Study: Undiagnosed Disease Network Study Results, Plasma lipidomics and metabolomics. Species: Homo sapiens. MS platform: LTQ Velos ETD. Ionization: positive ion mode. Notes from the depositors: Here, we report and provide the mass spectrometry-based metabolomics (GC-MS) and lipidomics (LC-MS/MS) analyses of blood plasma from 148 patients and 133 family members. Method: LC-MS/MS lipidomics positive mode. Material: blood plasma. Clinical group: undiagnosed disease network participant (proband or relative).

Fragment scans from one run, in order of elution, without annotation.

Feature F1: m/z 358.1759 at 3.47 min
146.1661,100 | 341.1962,72 | 340.2691,66 | 277.0609,28 | 343.9483,23 | 172.1688,20 | 248.2283,18 | 301.2971,16 | 185.1105,15 | 194.0960,15 | 128.0699,14 | 244.1517,13 | 159.0842,12 | 255.8675,11

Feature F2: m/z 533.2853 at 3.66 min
501.2960,100 | 515.1686,99 | 469.2575,88 | 450.8828,61 | 524.5909,44 | 473.0578,42 | 516.2693,41 | 443.2755,33 | 475.2732,30 | 368.9683,19 | 457.3544,15 | 474.0338,15 | 497.3531,15 | 489.2092,13

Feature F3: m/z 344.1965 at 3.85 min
286.1540,100 | 327.3111,77 | 326.3132,41 | 262.9976,40 | 312.1875,38 | 240.2272,30 | 284.1602,26 | 300.1612,25 | 132.1297,14 | 301.0304,13 | 256.9490,9 | 262.1446,9 | 241.2646,8 | 288.2773,8

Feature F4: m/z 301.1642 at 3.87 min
283.1818,100 | 241.0381,70 | 240.3009,56 | 187.0741,29 | 259.2740,25 | 284.2006,18 | 265.2547,13 | 173.2200,12 | 211.0273,12 | 243.2673,11 | 229.1808,10 | 257.3229,9 | 271.2595,8 | 269.2955,8

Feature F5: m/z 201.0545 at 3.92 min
173.1167,100 | 171.1093,70 | 160.0593,42 | 183.1352,34 | 159.0660,11 | 141.1046,10 | 145.1468,7 | 140.0674,4 | 189.1951,4 | 98.1039,4 | 142.0719,4 | 116.0850,3

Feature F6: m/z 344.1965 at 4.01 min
326.3456,100 | 285.2639,94 | 286.2028,78 | 327.2780,72 | 314.2516,30 | 252.2584,23 | 284.3019,20 | 262.9882,15 | 241.1576,15 | 262.2432,13 | 266.1333,10 | 286.9705,10 | 255.1844,8 | 276.1656,7

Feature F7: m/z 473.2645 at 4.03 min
437.2930,100 | 455.2570,62 | 415.1700,50 | 417.1570,49 | 413.1727,29 | 391.0376,26 | 412.3845,14 | 428.9115,11 | 409.0887,10 | 366.9928,9 | 357.3270,8 | 454.3427,7 | 329.2454,6 | 414.3080,6

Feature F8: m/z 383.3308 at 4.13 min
383.3269,100 | 365.2541,96 | 239.1773,16 | 175.1585,12 | 247.2199,11 | 323.0188,10 | 157.0366,9 | 324.2417,9 | 347.1169,8 | 213.1371,8 | 366.1571,8 | 341.1624,7 | 325.0081,7 | 189.0837,7

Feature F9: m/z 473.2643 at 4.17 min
455.4719,100 | 415.0652,97 | 437.2245,81 | 454.8374,34 | 417.1570,25 | 429.0538,23 | 345.2577,22 | 357.2335,22 | 412.8532,20 | 295.2400,20 | 392.1598,19 | 355.1014,18 | 370.9540,16 | 377.2839,12

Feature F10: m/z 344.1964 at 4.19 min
326.3107,100 | 327.1696,92 | 286.2279,90 | 285.3035,45 | 241.2218,38 | 284.0983,37 | 226.0885,28 | 300.1152,22 | 270.1047,19 | 253.1407,19 | 244.1342,16 | 159.8466,13 | 308.9150,13 | 301.9965,11

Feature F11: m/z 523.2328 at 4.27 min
465.0661,100 | 504.4702,61 | 505.3031,54 | 462.9884,29 | 441.2347,25 | 437.9417,15 | 465.9845,11 | 506.3675,9 | 487.3280,9 | 447.2403,9 | 405.0054,8 | 438.8064,8 | 460.1639,7 | 493.6776,7

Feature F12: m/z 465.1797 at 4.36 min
409.1162,100 | 433.1495,85 | 387.2073,54 | 408.2186,5 | 331.2370,4 | 447.1735,3 | 377.1122,2 | 245.1780,1

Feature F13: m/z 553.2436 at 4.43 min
495.1623,100 | 466.1516,36 | 465.1904,27 | 535.0449,4 | 468.9031,2 | 471.0397,1 | 493.1353,1

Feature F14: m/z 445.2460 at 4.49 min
427.3996,100 | 428.9053,70 | 363.0138,33 | 385.2638,32 | 387.1312,31 | 426.7237,27 | 409.2993,23 | 399.4145,16 | 369.0963,12 | 315.2389,11 | 413.4418,10 | 329.3913,10 | 301.0947,6 | 331.4040,6

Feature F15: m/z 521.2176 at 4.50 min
502.5560,100 | 503.5151,42 | 264.2534,17 | 280.2976,5 | 504.3880,4 | 463.1524,4 | 485.1703,4 | 461.2757,3 | 256.2827,2 | 282.2640,2 | 491.6533,2 | 413.7219,2 | 409.2039,2 | 490.5536,2

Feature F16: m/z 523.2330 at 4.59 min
465.1891,100 | 504.5489,28 | 505.4375,17 | 441.2660,14 | 463.0932,11 | 464.0999,8 | 422.3624,7 | 481.0852,7 | 479.4732,5 | 506.4873,4 | 496.9220,4 | 199.2039,4 | 492.9326,4 | 485.2793,4

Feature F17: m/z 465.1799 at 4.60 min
409.0840,100 | 433.1180,89 | 387.1734,56 | 447.2535,7 | 331.0874,4 | 408.2200,4 | 377.1778,2 | 407.0215,1 | 245.1335,1 | 405.1247,1 | 429.2211,1

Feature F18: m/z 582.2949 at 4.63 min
495.1906,100 | 439.1281,62 | 369.1830,20 | 195.0417,20 | 313.1192,5 | 181.0255,3 | 165.0317,3 | 179.0478,2 | 283.1114,2 | 383.0656,1 | 209.0589,1 | 213.1070,1 | 186.1129,1 | 371.1417,1

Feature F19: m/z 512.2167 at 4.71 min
495.2640,100 | 494.2544,46 | 454.0351,11 | 503.3003,9 | 184.0312,8 | 427.0250,5 | 454.9218,4 | 469.6923,4 | 452.1381,4 | 425.4433,3 | 504.1473,3 | 312.2537,3 | 396.0819,3 | 376.2095,3

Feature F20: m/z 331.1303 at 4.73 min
275.1038,100 | 175.0229,63 | 231.0797,41 | 227.0566,8 | 83.0604,7 | 313.3655,7 | 181.1142,4 | 101.0816,3 | 299.2194,3 | 271.3273,2 | 301.2673,2 | 243.2247,2 | 295.2959,1 | 314.3634,1

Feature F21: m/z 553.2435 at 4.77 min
495.1804,100 | 493.2747,10 | 468.0242,9 | 535.3643,9 | 517.3071,5 | 544.3831,5 | 471.5762,4 | 509.2512,4 | 496.2092,4 | 492.4711,4 | 469.1403,3 | 477.4528,3 | 507.2939,3 | 547.1044,3

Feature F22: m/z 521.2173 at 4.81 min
502.5384,100 | 503.5002,50 | 264.2808,20 | 463.1900,7 | 265.2775,6 | 280.2841,5 | 439.0874,4 | 490.5352,4 | 477.0830,3 | 461.0742,3 | 504.3553,3 | 436.1361,2 | 485.1995,2 | 409.1710,2

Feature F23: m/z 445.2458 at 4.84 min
427.3014,100 | 362.8864,75 | 429.1267,54 | 409.3687,27 | 436.8338,22 | 385.2089,21 | 389.2820,19 | 387.0945,18 | 399.3404,15 | 333.2457,13 | 387.8956,12 | 428.2389,11 | 369.2699,10 | 373.2854,10

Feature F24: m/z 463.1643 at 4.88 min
407.1086,100 | 445.2396,71 | 274.9737,58 | 403.1233,30 | 351.0497,21 | 427.2461,15 | 444.2788,14 | 399.3217,10 | 253.0471,10 | 405.1174,9 | 404.2324,9 | 245.1099,9 | 378.8661,8 | 343.1613,8

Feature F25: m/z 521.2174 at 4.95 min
502.5015,100 | 503.5061,59 | 280.3231,6 | 463.2322,5 | 504.3167,4 | 439.0378,4 | 476.9325,3 | 461.1520,3 | 347.3656,3 | 485.3185,3 | 490.7375,2 | 494.8804,2 | 282.2795,2 | 491.5788,2

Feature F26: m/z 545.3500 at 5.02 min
527.2462,100 | 485.1025,68 | 423.3551,64 | 463.0083,38 | 460.9592,36 | 437.5129,33 | 487.9834,33 | 487.1589,29 | 528.3052,26 | 486.2236,19 | 509.0266,15 | 391.4319,14 | 464.0604,13 | 518.9453,13

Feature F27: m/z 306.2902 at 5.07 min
288.3003,100 | 220.9964,83 | 207.0962,55 | 236.1128,48 | 264.1370,42 | 250.1975,25 | 125.1077,23 | 248.0360,22 | 265.0348,21 | 289.0811,21 | 243.2685,16 | 262.9836,15 | 223.9210,14 | 231.2133,13

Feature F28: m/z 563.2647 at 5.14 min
507.1194,100 | 503.0332,21 | 545.2793,20 | 478.0900,13 | 505.0289,10 | 544.4132,9 | 480.8993,8 | 546.0983,4 | 554.1535,4 | 481.9977,4 | 416.1383,4 | 478.8038,3 | 443.3051,3 | 477.3817,3

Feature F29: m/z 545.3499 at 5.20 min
485.0737,100 | 423.4517,95 | 527.4736,88 | 462.9639,41 | 489.1609,40 | 488.0016,38 | 391.3241,37 | 460.8911,33 | 487.1517,25 | 519.0938,24 | 459.8696,22 | 486.2039,20 | 500.8972,20 | 513.4380,18

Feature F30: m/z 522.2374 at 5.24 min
503.5068,100 | 449.1843,68 | 504.4978,56 | 437.0329,13 | 347.3630,12 | 462.0680,11 | 505.2965,11 | 448.2396,8 | 478.5081,7 | 439.9547,7 | 464.3145,6 | 265.2135,6 | 486.4133,6 | 507.2880,5
